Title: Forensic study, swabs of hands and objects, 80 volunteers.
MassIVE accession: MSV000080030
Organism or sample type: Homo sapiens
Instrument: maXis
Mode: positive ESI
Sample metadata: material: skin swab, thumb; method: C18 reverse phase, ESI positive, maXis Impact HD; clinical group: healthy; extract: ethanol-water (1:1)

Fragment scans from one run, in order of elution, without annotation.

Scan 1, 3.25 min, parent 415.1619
strong (>30%): 89.0603 130.1685 133.0853 177.1118 209.0452 217.0827 227.0573 245.0706 263.0802 272.1456 291.1285 381.1942 386.1821 415.1612

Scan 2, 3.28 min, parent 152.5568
strong (>30%): 86.0251 111.0465 134.9403 135.0812 140.0519 141.0535

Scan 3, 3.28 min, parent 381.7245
strong (>30%): 89.0596 133.0860 177.1157 188.1043 210.1103 221.1351 232.1239 250.1596 265.1621 331.2010 362.2107 365.1722 373.2123 380.2034

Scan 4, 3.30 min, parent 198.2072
strong (>30%): 107.0878 124.0618 135.0768 137.0960 140.1457 155.0695 161.1255 169.0815 171.0674 181.0927 186.0565 195.0566 195.0788 198.2084

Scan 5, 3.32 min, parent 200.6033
strong (>30%): 98.9838 153.0684 156.0729 163.0870 167.1151 177.9790 178.0320 180.0856 183.1745 188.0493 188.0684 192.0944 195.0788 198.1337

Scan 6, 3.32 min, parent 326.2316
strong (>30%): 119.0844 139.0759 143.0842 181.0472 221.0536 236.0662 243.1774 245.0876 251.2068 291.0883 308.1940 309.7889 324.1679 324.2128

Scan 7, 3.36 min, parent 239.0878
strong (>30%): 239.0879
medium (5-30%): 109.0653 111.0779 113.1385 125.0533 143.1054 147.0754 147.1139 157.0933 159.0803 171.0827 184.0659 197.0548 206.1084

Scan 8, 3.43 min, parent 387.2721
strong (>30%): 205.1297
medium (5-30%): 178.1171 206.1339 385.1410
weak (<5%): 111.0843 119.0062 145.0814 207.1293 223.1403 231.0655 240.1550 271.1498 282.0963 385.2418

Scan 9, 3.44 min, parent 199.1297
strong (>30%): 156.1383 183.1492 199.1295
medium (5-30%): 108.0919 109.0613 123.1181 154.0364 158.9977 163.1504 170.0677 176.0903 179.0918 188.0574 188.0955

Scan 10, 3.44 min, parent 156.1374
strong (>30%): 85.0067 106.9952 109.1027 110.0663 113.9710 114.9685 116.0025 125.0067 131.9757 137.0546 139.1102 143.0366
medium (5-30%): 125.0223

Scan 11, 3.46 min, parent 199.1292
strong (>30%): 199.1294
medium (5-30%): 105.0690 107.0857 141.1481 142.0564 156.1339 166.0753 172.9052 183.1518 187.0909 188.0901 196.0878 197.0885 197.1275

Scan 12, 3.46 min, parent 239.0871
strong (>30%): 239.0877
medium (5-30%): 83.0443 99.0411 99.0807 111.0759 149.0202 176.1484 179.0918 186.0570 199.1170 215.0886 217.0639 220.1382 221.1072

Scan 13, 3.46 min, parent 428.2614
strong (>30%): 89.0623 133.0885 151.0353 153.0929 156.1555 277.1765 314.9535 426.2446
medium (5-30%): 117.0647 156.1332 167.0815 237.1455 287.1605 341.1161

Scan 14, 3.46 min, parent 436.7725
strong (>30%): 80.0697 89.0582 133.0825 139.0528 177.1099 188.0738 199.1205 221.1383 222.1382 260.1602 294.1554 306.1917 435.2059 435.2535

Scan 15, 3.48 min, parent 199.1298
strong (>30%): 153.0635 175.1027 180.1016 187.0611 199.1272
medium (5-30%): 126.0425 141.0891 154.1327 167.0688 171.0829 174.0547 176.0725 181.0793 183.1500

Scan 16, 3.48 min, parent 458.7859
strong (>30%): 89.0606 133.0859 164.1041 177.1124 199.1206 210.1171 221.1383 222.1424
medium (5-30%): 146.0888 155.0977 166.0911 327.1922 436.7531 450.2703

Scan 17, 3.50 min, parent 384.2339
strong (>30%): 384.2355
medium (5-30%): 83.0497 133.0832 139.0470 139.0634 155.1129 169.0479 183.0561 183.1368 221.1511 283.1324 339.1767 349.2042 382.2228

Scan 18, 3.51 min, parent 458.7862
strong (>30%): 89.0566 133.0834 134.0897 155.0942 177.1111 251.1622 443.2478 450.2816
medium (5-30%): 149.0251 154.1129 221.1275 239.1426 428.2737 450.6587

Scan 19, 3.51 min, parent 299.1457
strong (>30%): 77.0413 121.1082 140.1038 141.0867 147.1181 183.0803 216.1307 241.0863 260.1154 280.1832 282.2022 283.1544 283.2260 299.1437

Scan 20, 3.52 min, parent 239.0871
strong (>30%): 239.0893
medium (5-30%): 133.0878 154.0485 163.0791 181.1298 192.1437 196.1154 197.1608 207.0312 209.0814 221.1508 223.1671 227.0973 229.0782

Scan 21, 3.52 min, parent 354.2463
strong (>30%): 354.2467
medium (5-30%): 85.0618 89.0603 103.0732 111.0800 123.1158 129.0859 166.0781 189.1273 213.1046 220.1350 254.2127 309.1695 337.2140

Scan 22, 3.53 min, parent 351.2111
strong (>30%): 235.0901 351.2144
medium (5-30%): 107.0835 123.1224 143.0945 176.0823 177.1152 189.0316 195.0618 250.1358 305.1212 333.1588 343.2227 349.1903

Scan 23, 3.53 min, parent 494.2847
strong (>30%): 89.0594 102.0675 121.0372 133.0817 144.0748 164.1038 176.1034 177.1079 483.2798 483.7877 491.2588 491.7678 491.8007 492.2870

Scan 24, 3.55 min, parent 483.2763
strong (>30%): 89.0581 133.0874 153.0550 166.0881 210.1113 232.1221 267.1613 311.1514 437.2223 438.2205 440.2619 463.2364 480.2669 481.2458

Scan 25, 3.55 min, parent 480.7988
strong (>30%): 89.0628 133.0850 177.1105 188.1008 219.1238 265.1357 282.6943 295.7600 410.2429 461.2661 478.2736 478.2991 479.2303 479.2642

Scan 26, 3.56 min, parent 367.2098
strong (>30%): 102.0669 223.1450 251.1167 274.1302 364.8603 365.1985 367.2104
medium (5-30%): 137.0546 172.9496 230.1176 245.0999 256.1645 265.1440 284.0998

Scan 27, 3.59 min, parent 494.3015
strong (>30%): 89.0589 133.0848 177.1105 199.1206 221.1373
medium (5-30%): 129.1273 131.0928 133.1175 184.0738 255.1438 259.1187 280.1527 351.1006 467.9067

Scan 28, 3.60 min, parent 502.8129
strong (>30%): 89.0593 124.0815 131.0681 133.0866 140.0800 145.0635 168.1060 177.1115 265.1631 433.1783 485.2809 500.7704
medium (5-30%): 161.1125 495.2165

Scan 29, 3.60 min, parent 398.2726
strong (>30%): 133.0862 398.2753
medium (5-30%): 114.0876 117.0559 121.0576 123.0782 179.1128 190.0825 199.0325 224.1078 345.2313 379.2480 382.1065 396.3739

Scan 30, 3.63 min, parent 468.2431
strong (>30%): 124.0814 147.0800 155.0701 166.0857 173.0788 217.1066 218.1343 275.1245 289.1474 378.8995 414.1448 433.2001 447.2333 466.2411
